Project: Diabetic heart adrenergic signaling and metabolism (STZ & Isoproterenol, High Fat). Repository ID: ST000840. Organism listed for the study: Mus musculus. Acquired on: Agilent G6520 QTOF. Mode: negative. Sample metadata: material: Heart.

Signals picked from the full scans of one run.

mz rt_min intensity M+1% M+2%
138.929 25.21 1.3e3 - -
211.916 25.21 6.8e2 - -
456.809 25.25 1.2e3 - -
434.271 25.25 7.4e2 - -
316.866 25.28 1.0e3 - -
442.846 25.30 1.1e3 - -
691.946 25.30 1.0e3 - -
447.251 25.30 8.9e2 - -
325.004 25.33 7.7e2 - -
208.058 25.33 7.5e2 - -
318.133 25.35 6.5e2 - -
1040.000 25.41 8.2e2 - -
247.030 25.43 1.3e3 - -
276.918 25.43 1.1e3 - -
134.963 25.43 8.8e2 - -
390.232 25.45 7.8e2 - -
254.887 25.45 6.7e2 - -
120.028 25.48 8.3e2 - -
514.918 25.48 7.3e2 49 -
276.914 25.50 1.2e3 - -
477.249 25.50 6.7e2 - -
578.789 25.53 8.5e2 - -
489.254 25.55 1.0e3 - -
146.017 25.58 7.8e2 - -
253.005 25.58 7.2e2 - -
134.886 25.58 7.0e2 - -
254.947 25.60 9.8e2 - -
315.880 25.60 7.0e2 - -
489.249 25.61 9.7e2 - -
379.884 25.61 7.0e2 - -
255.217 25.63 7.5e2 - -
416.247 25.63 7.1e2 - -
141.005 25.63 7.0e2 - -
235.908 25.63 6.4e2 - -
380.885 25.65 1.3e3 - -
332.896 25.66 9.9e2 - -
500.813 25.71 9.3e2 - -
270.875 25.71 6.6e2 - -
358.866 25.73 9.3e2 - -
325.002 25.73 8.3e2 - -
488.255 25.73 6.8e2 - -
332.892 25.74 9.2e2 - -
116.919 25.74 7.5e2 - -
534.783 25.78 1.2e3 - -
380.884 25.78 1.1e3 37 -
441.850 25.78 7.7e2 - -
390.233 25.78 7.2e2 - -
176.968 25.79 9.6e2 - -
216.902 25.79 9.5e2 - -
254.887 25.79 9.3e2 - -
177.026 25.79 8.6e2 - -
280.886 25.79 7.6e2 - -
146.016 25.81 6.9e2 - -
273.865 25.83 8.9e2 - -
1039.993 25.84 8.9e2 - -
477.241 25.84 6.4e2 - -
289.893 25.86 1.2e3 - -
313.891 25.86 1.1e3 - -
447.253 25.86 8.8e2 - -
253.004 25.88 9.6e2 - -
365.870 25.88 8.5e2 - -
439.853 25.89 9.2e2 - -
578.789 25.89 8.5e2 - -
475.818 25.93 1.0e3 - -
255.217 25.93 7.8e2 - -
198.893 25.93 7.1e2 - -
254.944 25.94 1.0e3 - -
176.915 25.98 1.2e3 - -
477.249 25.98 6.6e2 - -
285.030 26.01 6.9e2 - -
412.803 26.03 9.9e2 - -
514.923 26.03 7.0e2 - -
517.827 26.03 6.7e2 - -
276.915 26.06 1.2e3 - -
211.919 26.08 7.0e2 - -
273.869 26.09 8.3e2 - -
197.945 26.11 7.9e2 - -
365.874 26.11 7.5e2 - -
380.884 26.13 1.2e3 - -
518.823 26.13 1.0e3 52 -
332.896 26.13 8.6e2 - -
544.818 26.16 6.8e2 - -
456.806 26.18 1.1e3 44 33
276.915 26.19 1.2e3 - -
176.968 26.19 6.9e2 - -
356.975 26.21 7.4e2 - -
358.863 26.24 1.0e3 - -
318.130 26.24 8.3e2 - -
430.814 26.24 6.7e2 - -
235.908 26.28 7.2e2 - -
215.900 26.28 7.0e2 - -
285.031 26.29 9.8e2 - -
502.236 26.31 6.9e2 - -
442.843 26.33 8.0e2 - -
254.944 26.34 8.4e2 - -
318.129 26.36 9.3e2 - -
361.171 26.37 1.3e3 - -
176.916 26.37 1.2e3 - -
290.889 26.37 1.0e3 - -
365.872 26.37 9.3e2 - -
393.132 26.37 8.2e2 - -
653.327 26.37 7.7e2 - -
289.893 26.39 1.2e3 - -
519.245 26.39 1.2e3 - -
430.221 26.39 9.9e2 - -
430.227 26.41 9.5e2 - -
521.268 26.41 9.1e2 - -
695.317 26.41 8.4e2 - -
479.239 26.41 8.0e2 - -
511.251 26.41 7.6e2 - -
595.274 26.41 7.4e2 - -
498.223 26.41 7.2e2 - -
235.910 26.41 7.2e2 - -
547.278 26.42 1.0e3 - -
549.251 26.42 9.5e2 - -
560.266 26.42 8.4e2 - -
507.240 26.42 7.7e2 - -
437.087 26.42 7.6e2 - -
209.052 26.42 6.9e2 - -
522.264 26.42 6.6e2 - -
571.267 26.42 6.4e2 - -
544.259 26.44 1.3e3 - -
703.340 26.44 1.2e3 - -
564.296 26.44 1.1e3 - -
541.266 26.44 1.0e3 - -
259.960 26.44 9.6e2 - -
555.263 26.44 8.4e2 - -
542.249 26.44 7.7e2 - -
514.247 26.46 1.2e3 - -
576.274 26.46 1.1e3 - -
705.337 26.46 1.0e3 - -
553.260 26.46 8.1e2 - -
611.284 26.46 7.8e2 - -
596.281 26.46 7.2e2 - -
653.329 26.47 1.2e3 - -
680.330 26.47 1.2e3 - -
500.247 26.47 1.2e3 - -
627.307 26.47 1.1e3 - -
722.349 26.47 9.8e2 - -
380.885 26.47 8.8e2 - -
604.295 26.47 8.5e2 - -
578.272 26.47 8.4e2 - -
520.270 26.47 7.7e2 - -
537.266 26.47 7.2e2 - -
347.071 26.47 6.5e2 - -
638.317 26.49 1.3e3 - -
678.322 26.49 1.2e3 - -
583.299 26.49 1.2e3 - -
528.256 26.49 1.2e3 - -
532.272 26.49 1.1e3 - -
588.296 26.49 1.0e3 - -
579.293 26.49 9.6e2 - -
571.258 26.49 8.7e2 - -
587.281 26.49 8.6e2 - -
560.276 26.49 7.7e2 - -
791.381 26.51 1.3e3 - -
626.313 26.51 1.3e3 - -
589.319 26.51 1.3e3 - -
660.325 26.51 1.3e3 - -
632.304 26.51 1.1e3 - -
726.331 26.51 1.1e3 - -
806.353 26.51 1.0e3 - -
641.299 26.51 1.0e3 - -
294.872 26.51 1.0e3 - -
624.313 26.51 9.6e2 - -
652.326 26.51 9.6e2 - -
668.315 26.51 9.0e2 - -
518.279 26.51 9.0e2 - -
614.281 26.51 8.9e2 - -
612.279 26.51 7.8e2 - -
572.270 26.51 7.3e2 - -
858.386 26.51 7.2e2 - -
726.348 26.52 1.3e3 - -
690.336 26.52 1.3e3 - -
574.280 26.52 1.2e3 - -
766.353 26.52 1.2e3 - -
784.372 26.52 1.2e3 - -
628.296 26.52 1.1e3 - -
812.383 26.52 1.1e3 - -
787.349 26.52 1.0e3 - -
799.383 26.52 1.0e3 - -
688.330 26.52 1.0e3 - -
566.296 26.52 1.0e3 - -
856.399 26.52 1.0e3 - -
602.294 26.52 9.9e2 - -
800.374 26.52 8.5e2 - -
570.258 26.52 8.5e2 - -
556.282 26.52 7.8e2 - -
823.381 26.52 7.0e2 - -
470.230 26.54 1.2e3 - -
801.365 26.54 1.1e3 - -
696.323 26.54 1.1e3 - -
708.334 26.54 1.1e3 - -
744.346 26.54 1.1e3 - -
601.294 26.54 1.1e3 - -
654.306 26.54 1.1e3 - -
719.336 26.54 1.0e3 - -
840.383 26.54 1.0e3 - -
798.390 26.54 1.0e3 - -
835.407 26.54 9.9e2 - -
